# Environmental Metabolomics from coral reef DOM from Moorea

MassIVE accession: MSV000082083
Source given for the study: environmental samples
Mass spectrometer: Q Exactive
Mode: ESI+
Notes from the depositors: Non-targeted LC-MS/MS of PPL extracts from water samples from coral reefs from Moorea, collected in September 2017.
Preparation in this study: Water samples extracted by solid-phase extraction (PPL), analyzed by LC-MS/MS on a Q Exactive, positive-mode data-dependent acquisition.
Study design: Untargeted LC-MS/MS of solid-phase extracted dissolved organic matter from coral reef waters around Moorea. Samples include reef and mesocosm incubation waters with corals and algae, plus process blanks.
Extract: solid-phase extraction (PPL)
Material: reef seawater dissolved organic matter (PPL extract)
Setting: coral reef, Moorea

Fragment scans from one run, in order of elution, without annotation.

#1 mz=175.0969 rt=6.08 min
over 70% at m/z 111.0443,115.0756.
30 to 70% at m/z 129.0549,143.0706.
10 to 30% at m/z 83.0494,97.0650,161.0812.
up to 10% at m/z 83.0859,88.0218,97.1014,130.0323.

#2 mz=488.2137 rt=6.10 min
over 70% at m/z 315.1228,361.1292,375.1446,393.1581,421.1502,439.1620,453.1765.
30 to 70% at m/z 153.0551,181.0862,213.0924,215.1074,231.1015,243.1029,255.1025,273.1131,283.0973,287.1277,297.1129,301.1071,319.1188,329.1390,333.1339,343.1187,347.1165,347.1497,351.1448,357.1340,379.1389,389.1229,403.1353,407.1346,407.1806,411.1708,425.1876,435.1646,447.3472.

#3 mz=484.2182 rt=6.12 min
over 70% at m/z 371.1502,417.1575,435.1705,449.1832.
30 to 70% at m/z 189.0913,227.1083,255.1022,269.1180,283.1332,297.1125,311.1284,325.1444,329.1389,343.1542,353.1394,357.1342,375.1448,385.1683,389.1156,389.1652,399.1427,403.1802,407.1807,421.1974,431.1681,447.3483,467.1997.
10 to 30% at m/z 241.1237,267.1372,285.1126,315.1230,329.1023,339.1259,343.1180,375.1856,421.1481.

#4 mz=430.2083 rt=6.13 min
over 70% at m/z 335.1495,363.1450,381.1569,395.1713.
30 to 70% at m/z 189.0914,215.1079,229.1229,243.1023,245.1181,257.1182,261.1129,271.1336,275.1283,285.1128,289.1080,289.1438,299.1278,303.0866,303.1230,307.1185,317.1042,317.1391,321.1343,331.1552,335.1127,345.1342,349.1298,349.1656,353.1621,363.1069,367.1386,367.1767,377.1603,381.1179,395.1325,413.1890.

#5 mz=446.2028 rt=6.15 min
over 70% at m/z 333.1337,351.1449,379.1386,397.1503,411.1661.
30 to 70% at m/z 213.0922,231.1024,245.1184,259.0976,273.1128,277.1076,287.1284,291.1233,301.1073,305.1383,315.1232,319.1183,337.1289,347.1133,347.1503,361.1285,365.1212,365.1624,369.1555,383.1751,393.1531.
10 to 30% at m/z 189.0918,203.1069,215.1077,217.0870,219.1020,241.0873,263.0926,309.1342,351.1070,361.1662.

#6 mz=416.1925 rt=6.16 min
over 70% at m/z 321.1339,349.1290,367.1395,381.1548.
30 to 70% at m/z 215.1074,233.1176,243.1025,247.0969,261.1125,271.0971,275.1284,289.1078,293.1388,303.1231,307.1182,317.1025,331.1181,335.1494,339.1448,349.1667,353.1607,363.1446,399.1660.
10 to 30% at m/z 173.0967,201.0916,203.1073,219.1022,245.1179,257.1180,279.1234,285.1127,289.1438,317.1388,331.1552,363.1815,381.1931.

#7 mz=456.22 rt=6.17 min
over 70% at m/z 343.1552,361.1281,361.1667,389.1226,389.1612,407.1256,421.1474,421.1974.
30 to 70% at m/z 255.1021,257.1175,269.1180,283.0968,283.1334,287.1284,301.1074,301.1439,315.1229,315.1593,319.1176,325.1438,329.1023,329.1389,333.1335,343.1179,347.1131,347.1510,357.1705,371.1512,375.1427,375.1870,379.1353,393.1512,403.1794,407.1725,439.1493,447.3473.

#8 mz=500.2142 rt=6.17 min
over 70% at m/z 387.1426,405.1555,433.1454,451.1612,465.1757.
30 to 70% at m/z 241.1237,243.1024,253.1234,257.1177,267.1024,271.1001,281.1169,285.1132,287.1284,299.1276,309.1128,313.1074,313.1442,327.1226,327.1596,331.1180,341.1390,345.1337,355.1176,359.1501,369.1312,373.1264,373.1719,391.1375,401.1616,415.1328,419.1754,423.1674,437.1854,447.1534,447.3468.

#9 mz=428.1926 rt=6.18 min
over 70% at m/z 333.1336,379.1376,393.1544.
30 to 70% at m/z 129.0911,245.1176,273.1124,287.1281,301.1070,301.1434,305.1386,308.1493,315.1226,315.1593,319.1177,347.1493,351.1446,361.1284,361.1662,365.1602,375.1435,375.1821,393.1938,411.1639.
10 to 30% at m/z 215.1073,227.1075,229.1228,231.1021,241.1232,255.1025,259.1327,269.1178,283.0962,291.1232,319.1548,343.1177,343.1548.

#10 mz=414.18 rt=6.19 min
over 70% at m/z 379.1765.
30 to 70% at m/z 227.1073,231.1020,245.1177,255.1392,259.0975,259.1335,273.1128,287.1281,291.1232,301.1074,301.1438,305.1021,305.1388,315.1595,319.1181,319.1548,329.1387,333.1334,333.1701,337.1283,337.1656,347.1126,347.1497,351.1445,361.1653,365.1231,365.1615,379.1382,397.1414,397.1872.
10 to 30% at m/z 217.0870,217.1229,241.1228,283.1330,287.0919.

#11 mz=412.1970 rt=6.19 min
over 70% at m/z 377.1600.
30 to 70% at m/z 299.1279,317.1386,331.1542,335.1492,345.1339,349.1650,359.1491,363.1447,395.1726.
10 to 30% at m/z 173.0961,215.1073,229.1226,243.1017,243.1384,253.1228,257.1176,271.1333,275.1280,281.1169,285.1125,285.1483,289.1077,289.1436,299.1639,303.1223,303.1592,313.1436,317.1019,327.1229,349.1279,359.1870,377.1212,377.1983,380.1757,395.1321.

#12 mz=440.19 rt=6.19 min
over 70% at m/z 336.2174,405.1494.
30 to 70% at m/z 304.1911,327.1249,345.1360,359.1512,373.1261,373.1698,377.1628,391.1369,405.2061,423.1607.
10 to 30% at m/z 229.1224,239.1070,241.1232,257.1172,271.1347,283.1349,285.1139,299.1296,303.1250,313.1085,313.1452,317.1410,327.1616,331.1193,341.1404,341.1776,345.1721,359.1889,363.1467,387.1379,387.1866,391.1805,408.1685,423.2114.

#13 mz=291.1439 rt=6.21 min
over 70% at m/z 87.0442,101.0599,119.0705.
10 to 30% at m/z 155.0705.
up to 10% at m/z 105.0548,173.0812,187.0968,191.0919,205.1073.

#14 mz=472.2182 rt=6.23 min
over 70% at m/z 89.0599,345.1337,359.1497,377.1635,387.1426,405.1569,419.1710,423.1732,437.1887.
30 to 70% at m/z 87.0443,129.0915,133.0862,141.0910,215.1068,257.1180,271.0974,281.1173,285.1121,291.1949,299.1281,303.1231,313.1436,317.1020,317.1392,327.1229,331.1179,331.1543,341.1395,349.1301,363.1451,373.1676,377.1159,391.1801,437.1376,447.3458,455.2042.

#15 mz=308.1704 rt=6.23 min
over 70% at m/z 87.0443,101.0599,119.0705.
30 to 70% at m/z 155.0705,173.0812,205.1075.
10 to 30% at m/z 187.0968.
up to 10% at m/z 105.0548,131.0704,137.0960,191.0917,211.1333,259.1177,291.1441.

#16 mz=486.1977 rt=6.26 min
over 70% at m/z 89.0599.
30 to 70% at m/z 99.0442,133.0861,257.1180,271.0983,285.1129,289.1081,299.1288,303.1235,313.1073,313.1440,317.1392,327.1602,331.1176,341.1030,341.1398,355.1548,359.1126,359.1477,373.1246,373.1703,391.1332,391.1852,401.1680,405.1544,409.1456,419.1322,419.1824,423.1625,433.1941,437.1332,437.1860,447.3476,451.1487,451.2029,469.1626.

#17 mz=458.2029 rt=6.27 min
over 70% at m/z 345.1339,363.1445,391.1375,409.1489,423.1636.
30 to 70% at m/z 215.1073,243.1031,257.1179,271.1010,271.1301,275.1284,285.1125,289.1072,299.1275,303.1228,313.1073,313.1435,317.1390,327.1229,331.1178,335.1502,345.1707,349.1287,373.1263,377.1226,377.1607,381.1567,395.1747,405.1489,441.1778,447.3489.
10 to 30% at m/z 261.1129,321.1338,331.1549,359.1491,373.1693.

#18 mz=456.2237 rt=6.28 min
over 70% at m/z 343.1551,361.1281,389.1227,403.1807,407.1250,421.1471,421.1873.
30 to 70% at m/z 241.1240,255.1026,283.1337,287.1284,297.1121,297.1486,301.1079,301.1436,311.1278,315.1229,315.1597,319.1182,325.1435,329.1019,329.1386,333.1335,343.1179,347.1496,357.1337,361.1659,371.1499,375.1438,375.1846,379.1361,389.1614,393.1505,407.1721,439.1478,447.3469.

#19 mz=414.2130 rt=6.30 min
over 70% at m/z 301.1440,319.1180,319.1547,347.1501,361.1657,365.1233,365.1611,379.1384,379.1765.
30 to 70% at m/z 215.1069,231.1021,241.1232,245.1178,255.1384,259.0972,259.1333,269.1180,273.1126,273.1489,283.1334,287.1282,287.1646,291.1229,301.1074,305.1018,305.1387,315.1593,329.1389,333.1335,333.1704,337.1287,337.1660,347.1127,351.1447,397.1483,397.1884.

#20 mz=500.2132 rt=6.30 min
over 70% at m/z 373.1252,387.1398,405.1548,433.1451,451.1587,465.1706.
30 to 70% at m/z 107.0859,163.0754,173.0965,257.1181,281.1172,285.1127,299.1280,303.1228,309.1124,313.1067,313.1447,317.1402,327.1235,341.1394,345.1342,355.1187,355.1549,359.1508,363.1451,373.1714,387.1826,391.1360,415.1311,415.1890,419.1723,423.1646,437.1833,447.1540,447.3479,483.1851.

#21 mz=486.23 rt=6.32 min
over 70% at m/z 345.1335,373.1252,391.1326,391.1838,419.1317,419.1814,437.1358,451.1460,451.2010.
30 to 70% at m/z 211.1122,225.0934,239.1078,243.1029,253.1237,299.1280,313.1071,313.1440,317.1389,327.1592,331.1179,331.1543,341.1393,355.1544,359.1122,359.1502,373.1672,377.1201,377.1627,401.1632,405.1542,409.1470,423.1619,433.1449,433.1953,447.3476,469.1645.

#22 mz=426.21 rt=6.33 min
over 70% at m/z 391.1763.
30 to 70% at m/z 285.1488,299.1280,313.1438,331.1179,331.1549,345.1706,359.1503,363.1440,363.1814,373.1654,377.1227,377.1614,391.1369,408.2337,409.1460,409.1947.
10 to 30% at m/z 99.0442,151.0759,243.1021,257.1175,257.1540,267.1393,271.1335,285.1128,299.0919,303.1230,303.1595,317.1392,327.1598,341.1394,345.1347,349.1285,349.1666,359.1119,394.1476.

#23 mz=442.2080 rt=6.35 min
over 70% at m/z 329.1388,347.1500,375.1448,393.1579,407.1711.
30 to 70% at m/z 241.1227,255.1017,269.1180,273.1130,287.1281,297.1128,301.1075,301.1438,305.1386,311.1281,315.1232,333.1339,347.1126,357.1345,361.1285,361.1655,365.1611,379.1796,389.1603,425.1859.
10 to 30% at m/z 199.1123,227.1082,245.1178,255.1396,259.1332,283.1335,319.1183,319.1505,343.1182,365.1240,393.1163.

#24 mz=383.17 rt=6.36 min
over 70% at m/z 199.1122,231.1022,245.1171,259.1335,273.1124,287.1279,305.1385,333.1342,347.1492,365.1608,383.1685.
30 to 70% at m/z 109.0648,133.1012,157.1015,159.0807,161.0968,171.1173,173.0968,187.1116,189.0915,203.1069,213.0921,213.1280,217.1230,227.1075,241.1231,259.0975,269.1174,273.1487,277.1439,291.1234,301.1440,319.1547,348.1513,351.1455,366.1584.

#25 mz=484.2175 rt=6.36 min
over 70% at m/z 449.1826.
30 to 70% at m/z 283.1330,311.1274,325.1436,329.1393,339.1236,343.1548,357.1335,371.1492,389.1626,399.1412,403.1787,417.1559,431.1645,435.1703,467.2019.
10 to 30% at m/z 201.0914,227.1082,241.1232,257.1184,265.1242,269.1175,287.1277,297.1166,297.1451,301.1436,315.1228,343.1172,353.1382,357.1707,361.1679,375.1448,389.1217,407.1754,421.1931,447.3470.

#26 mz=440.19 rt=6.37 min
over 70% at m/z 405.1494.
30 to 70% at m/z 257.1176,285.1127,299.1285,317.1392,327.1234,327.1600,345.1339,345.1710,359.1501,363.1449,373.1261,373.1687,377.1581,387.1362,387.1875,391.1357,405.1938,408.1669,423.1604.
10 to 30% at m/z 211.1129,215.1068,239.1082,241.1230,243.1022,271.1329,295.1331,303.1234,313.1073,313.1438,331.1231,331.1548,355.1546,359.1854,391.1786,423.2086.

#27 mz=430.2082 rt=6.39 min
over 70% at m/z 117.0548,335.1496,363.1449,381.1553,395.1710.
30 to 70% at m/z 229.1224,231.1027,243.1020,247.0973,257.1176,261.1126,271.1333,275.0922,275.1282,285.1128,289.1078,289.1438,299.1284,303.1231,307.1179,307.1543,317.1391,321.1342,331.1178,335.1125,345.1339,349.1283,349.1657,353.1602,363.1069,367.1359,367.1798,377.1598,381.1172,395.1316,413.1894.

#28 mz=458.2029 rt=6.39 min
over 70% at m/z 345.1336,363.1447,391.1364,409.1480,423.1628.
30 to 70% at m/z 229.1239,243.1021,257.1180,261.1126,271.0995,275.1281,285.1126,289.1078,299.1279,303.1227,313.1068,313.1435,317.1390,327.1229,331.1180,331.1546,349.1285,359.1122,373.1256,377.1619,381.1562,391.1780,395.1727,405.1485,441.1758,447.3458.
10 to 30% at m/z 231.1024,241.1234,271.1333,345.1713,359.1504.

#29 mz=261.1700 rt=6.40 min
over 70% at m/z 165.1278.
10 to 30% at m/z 151.1121,225.1490.
up to 10% at m/z 81.0338,81.0702,85.1015,91.0543,93.0701,95.0493,95.0857,99.0807,105.0700,107.0857,109.0650,109.1013,111.0808,113.0601,113.0962,115.0756,117.0548,119.0858,123.1173,129.0547,133.1014,141.0551,141.1275,147.0555,147.1171,155.1071,169.1225,175.1120,193.1226,201.1058,211.1325,229.0984,243.1596.

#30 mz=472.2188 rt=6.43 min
over 70% at m/z 107.0493,213.0917,299.1282,359.1499,377.1626,405.1569,423.1716,437.1855.
30 to 70% at m/z 124.0761,137.0598,215.1070,225.0930,243.1019,257.1175,271.1333,285.1125,303.1234,313.1066,313.1439,317.1391,327.1233,331.1187,331.1547,336.1599,341.1390,345.1339,363.1452,377.1224,387.1430,391.1309,391.1811,409.1964,419.1703,447.3490,455.1995,472.2182.
